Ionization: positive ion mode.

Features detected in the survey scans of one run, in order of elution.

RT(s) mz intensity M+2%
250 638.397 3.3e4 -
250 630.892 3.1e4 -
250 637.573 3.0e4 -
250 752.870 2.1e4 -
250 632.219 2.1e4 -
250 753.867 2.1e4 -
250 762.669 1.9e4 -
250 630.071 1.9e4 -
250 762.465 1.8e4 -
250 752.672 1.8e4 -
250 632.712 1.8e4 -
250 753.465 1.5e4 -
250 936.330 1.4e4 -
250 937.568 1.4e4 -
250 936.576 1.4e4 -
250 948.573 1.4e4 -
250 543.481 1.4e4 -
250 754.069 1.3e4 -
250 544.191 1.3e4 -
250 625.373 1.3e4 -
250 635.385 1.3e4 -
250 550.481 1.3e4 -
250 753.070 1.3e4 -
250 947.579 1.3e4 -
250 642.226 1.2e4 -
250 544.330 1.2e4 -
250 543.627 1.2e4 -
250 754.458 1.2e4 -
250 762.871 1.0e4 -
250 627.217 9.8e3 -
250 544.901 9.7e3 -
250 553.622 9.2e3 -
250 543.768 8.9e3 -
250 544.046 8.9e3 -
250 541.195 8.4e3 -
250 632.548 8.3e3 -
250 938.813 8.2e3 -
250 543.336 7.7e3 -
250 634.213 7.6e3 -
250 542.772 6.3e3 -
250 637.738 2.8e4 -
250 639.223 2.7e4 -
250 639.390 2.1e4 -
250 549.773 1.7e4 -
250 550.627 1.6e4 -
250 637.903 1.5e4 -
250 761.469 1.5e4 -
250 549.921 1.4e4 -
250 754.657 1.4e4 -
250 947.332 1.3e4 -
250 640.218 1.3e4 -
250 761.880 1.3e4 -
250 771.078 1.2e4 -
250 556.631 1.1e4 -
250 547.340 1.1e4 -
250 772.467 1.1e4 -
250 958.338 1.1e4 -
250 555.926 1.1e4 -
250 642.719 8.4e3 -
250 550.338 8.1e3 -
250 550.070 8.1e3 -
250 549.073 7.9e3 -
250 554.467 7.8e3 -
250 763.268 7.7e3 -
250 762.074 7.3e3 -
250 375.234 6.8e3 -
251 645.732 3.2e4 -
251 645.903 3.0e4 -
251 645.078 2.5e4 -
251 771.476 1.9e4 -
251 644.908 1.8e4 -
251 646.067 1.8e4 -
251 556.060 1.7e4 -
251 770.482 1.6e4 -
251 771.273 1.6e4 -
251 770.282 1.5e4 -
251 780.080 1.5e4 -
251 562.352 1.4e4 -
251 761.675 1.4e4 -
251 556.206 1.2e4 -
251 557.057 1.2e4 -
251 562.644 1.2e4 -
251 771.672 1.2e4 -
251 646.894 1.1e4 -
251 780.475 1.1e4 -
251 779.086 1.1e4 -
251 958.593 1.1e4 -
251 562.779 1.0e4 -
251 563.770 1.0e4 -
251 959.582 1.0e4 -
251 959.833 9.9e3 -
251 557.624 9.9e3 -
251 563.343 9.6e3 -
251 553.773 9.4e3 -
251 556.347 8.7e3 -
251 551.189 8.6e3 -
251 647.723 8.5e3 -
251 561.643 8.4e3 -
251 649.581 8.2e3 -
251 637.398 8.0e3 -
251 649.733 7.9e3 -
251 563.910 7.9e3 -
251 656.904 7.8e3 -
251 653.072 2.4e4 -
251 652.247 2.0e4 -
251 660.406 2.0e4 -
251 563.061 1.7e4 -
251 653.900 1.7e4 -
251 652.905 1.6e4 -
251 562.497 1.5e4 -
251 661.403 1.5e4 -
251 569.351 1.5e4 -
251 780.277 1.3e4 -
251 569.635 1.2e4 -
251 779.283 1.2e4 -
251 652.083 1.2e4 -
251 970.838 1.0e4 -
251 563.624 1.0e4 -
251 569.207 1.0e4 -
251 654.729 1.0e4 -
251 788.882 9.9e3 -
251 789.087 9.8e3 -
251 970.586 9.3e3 -
251 656.731 9.2e3 -
251 561.790 9.2e3 -
251 570.203 9.2e3 -
251 787.892 8.6e3 -
251 781.271 8.3e3 -
251 561.935 8.2e3 -
251 980.602 7.8e3 -
251 980.354 7.5e3 -
251 796.894 7.2e3 -
251 779.879 7.2e3 -
251 779.484 7.1e3 -
251 788.688 6.4e3 -
251 564.473 6.0e3 -
251 571.629 5.2e3 -
251 667.746 2.1e4 -
251 568.787 1.8e4 -
251 661.238 1.8e4 -
251 568.932 1.8e4 -
251 568.642 1.7e4 -
251 660.245 1.6e4 -
251 659.586 1.6e4 -
251 575.785 1.6e4 -
251 574.935 1.6e4 -
251 659.753 1.6e4 -
251 667.091 1.5e4 -
251 668.740 1.4e4 -
251 569.914 1.2e4 -
251 568.084 1.1e4 -
251 567.935 1.0e4 -
251 788.092 9.8e3 -
251 575.936 9.7e3 -
251 572.638 9.7e3 -
251 661.573 9.6e3 -
251 666.922 9.1e3 -
251 568.502 8.7e3 -
251 797.890 8.6e3 -
251 662.228 8.1e3 -
251 562.924 8.1e3 -
251 576.483 7.9e3 -
251 981.844 7.8e3 -
251 796.697 7.1e3 -
251 992.852 7.0e3 -
251 571.933 7.0e3 -
251 991.612 6.7e3 -
251 798.687 5.8e3 -
251 991.863 5.6e3 -
251 669.568 5.2e3 -
251 237.002 4.9e3 -
251 574.085 4.7e3 -
252 675.252 1.7e4 -
252 675.084 1.6e4 -
252 575.638 1.5e4 -
252 668.576 1.2e4 -
252 581.929 1.2e4 -
252 674.257 1.1e4 -
252 581.788 1.1e4 -
252 581.507 1.1e4 -
252 580.657 9.5e3 -
252 581.086 9.3e3 -
252 575.216 9.3e3 -
252 572.784 9.0e3 -
252 675.746 8.8e3 -
252 797.693 8.8e3 -
252 272.936 8.6e3 -
252 576.346 8.5e3 -
252 806.695 8.3e3 -
252 805.704 7.8e3 -
252 806.495 7.7e3 -
252 992.602 7.4e3 -
252 582.215 7.4e3 -
252 576.630 6.8e3 -
252 574.362 6.7e3 -
252 797.099 6.7e3 -
252 579.631 5.9e3 -
252 805.500 5.6e3 -
252 664.735 5.5e3 -
252 678.919 5.4e3 -
252 805.904 5.3e3 -
252 584.793 4.1e3 -
252 581.219 1.4e4 -
252 587.651 1.2e4 -
252 682.422 1.1e4 -
252 587.798 1.1e4 -
252 675.914 1.1e4 -
252 588.217 1.1e4 -
252 588.363 9.8e3 -
252 586.948 9.5e3 -
252 582.779 9.2e3 -
252 683.250 8.8e3 -
252 586.800 8.5e3 -
252 588.503 8.3e3 -
252 681.763 8.3e3 -
252 587.944 7.7e3 -
252 594.364 7.7e3 -
252 683.416 7.6e3 -
252 587.093 7.5e3 -
252 815.504 7.2e3 -
252 674.916 6.9e3 -
252 675.595 6.7e3 -
252 588.791 6.7e3 -
252 587.363 6.3e3 -
252 690.105 6.2e3 -
252 593.098 6.1e3 -
252 672.242 5.7e3 -
252 213.146 5.4e3 -
252 814.709 5.2e3 -
252 674.096 5.2e3 -
252 595.355 5.1e3 -
252 683.585 5.0e3 -
252 815.695 4.7e3 -
252 585.075 4.5e3 -
252 589.638 4.5e3 -
252 593.797 1.2e4 -
252 593.949 1.1e4 -
252 600.800 9.7e3 -
252 594.515 9.5e3 -
252 594.650 9.4e3 -
252 689.760 8.8e3 -
252 594.795 8.6e3 -
252 681.599 8.4e3 -
252 682.255 8.1e3 -
252 690.756 7.7e3 -
252 593.657 7.3e3 -
252 689.107 7.2e3 -
252 600.373 6.9e3 -
252 688.934 6.6e3 -
252 823.109 4.9e3 -
252 681.932 4.7e3 -
253 600.233 8.3e3 -
253 600.098 7.7e3 -
253 606.663 7.5e3 -
253 697.098 7.4e3 -
253 697.267 7.2e3 -
253 606.380 6.7e3 -
253 600.655 6.7e3 -
253 601.648 5.8e3 -
253 599.950 5.8e3 -
253 690.586 5.3e3 -
253 601.079 5.3e3 -
253 697.925 5.3e3 -
253 595.218 5.1e3 -
253 597.797 5.1e3 -
253 703.781 5.1e3 -
253 599.523 4.7e3 -
253 696.611 4.6e3 -
253 596.952 4.5e3 -
253 703.616 4.1e3 -
253 471.183 1.4e4 -
253 606.525 7.5e3 -
253 612.810 7.3e3 -
253 605.816 6.1e3 -
253 696.266 5.0e3 -
253 611.959 5.0e3 -
253 357.137 5.0e3 -
253 613.520 5.0e3 -
253 711.938 4.9e3 -
253 612.110 4.9e3 -
253 606.807 4.7e3 -
253 613.663 4.6e3 -
253 704.268 4.5e3 -
253 705.263 4.5e3 -
253 704.775 4.4e3 -
253 261.110 9.0e3 -
253 613.377 4.9e3 -
253 618.961 4.7e3 -
253 613.234 4.5e3 -
254 266.170 4.9e3 -
254 382.155 8.8e3 -
255 272.933 8.5e3 -
255 177.953 5.0e3 -
255 307.180 4.3e3 -
255 160.986 8.8e3 -
255 236.999 5.8e3 -
256 177.949 4.6e3 -
257 470.136 9.8e3 76
257 439.161 6.4e3 -
257 202.215 1.2e4 -
257 290.073 1.1e4 -
258 292.069 5.3e3 -
258 279.092 7.7e3 -
258 231.907 6.7e3 -
259 353.227 4.5e3 -
260 218.151 5.9e3 -
261 199.183 3.0e4 -
261 262.239 1.4e4 -
261 141.958 5.9e3 -
262 231.904 6.4e3 -
263 412.284 6.2e3 -
263 430.293 5.4e3 -
264 245.135 5.5e3 -
264 163.075 4.6e3 -
265 246.151 5.4e3 -
266 181.086 8.8e3 -
266 210.185 4.6e3 -
269 627.532 4.3e3 -
270 165.046 6.3e3 -
270 218.151 6.1e3 -
271 362.889 2.8e4 -
271 198.941 1.8e4 -
271 316.055 1.6e4 -
271 188.919 1.5e4 -
271 318.876 1.3e4 -
271 151.035 9.2e3 -
271 273.955 8.1e3 -
271 231.907 8.0e3 -
271 100.112 7.4e3 -
272 353.143 4.2e3 -
272 181.122 5.0e3 -
273 90.526 4.4e3 -
273 230.116 4.3e3 -
274 557.219 7.2e3 -
275 255.942 1.4e4 -
275 272.933 8.9e3 -
276 261.110 4.9e3 -
276 112.978 1.6e4 -
276 287.173 1.1e4 -
277 126.990 5.1e3 -
277 290.945 4.5e3 -
278 367.135 7.3e3 -
278 141.982 4.9e3 -
278 250.177 2.9e4 -
279 255.945 1.5e4 -
280 301.074 4.9e3 -
282 271.188 1.3e4 -
283 247.176 5.2e3 -
283 282.903 4.4e3 -
284 282.907 4.2e3 -
285 147.035 4.5e3 -
286 167.548 4.8e3 -
287 359.289 5.2e3 -
287 177.949 4.1e3 -
290 355.263 1.4e4 -
290 353.156 5.2e3 -
290 373.272 4.7e3 -
291 309.130 1.4e4 -
292 231.907 6.9e3 -
292 130.967 2.9e4 -
294 350.140 4.3e3 -
294 274.442 2.3e4 -
294 414.298 1.5e4 -
294 171.139 4.5e3 -
295 357.280 4.2e3 -
296 236.999 5.7e3 -
296 288.291 4.5e3 -
296 282.903 4.3e3 -
297 272.933 9.3e3 -
298 344.217 5.3e3 -
299 288.291 6.6e3 -
299 245.077 7.9e3 -
299 385.304 6.5e3 -
299 215.092 5.5e3 -
300 134.117 5.8e3 -
301 362.889 2.6e4 -
301 88.952 2.2e4 -
301 188.920 1.3e4 -
301 316.054 1.3e4 -
301 231.908 9.6e3 -
301 318.875 9.2e3 -
301 100.111 5.3e3 -
301 192.939 4.8e3 -
301 259.992 4.4e3 -
301 77.038 4.4e3 -
301 239.966 1.0e4 -
301 288.254 4.1e3 -
301 158.961 1.1e4 -
301 254.246 4.8e3 -
302 272.257 7.2e3 -
304 272.936 8.8e3 -
304 282.903 4.2e3 -
304 167.551 4.1e3 -
305 208.943 6.9e3 -
305 288.291 2.0e4 -
306 98.961 4.4e3 -
306 443.233 4.3e3 -
306 272.933 9.0e3 -
306 82.014 6.5e3 -
306 318.106 1.3e4 47
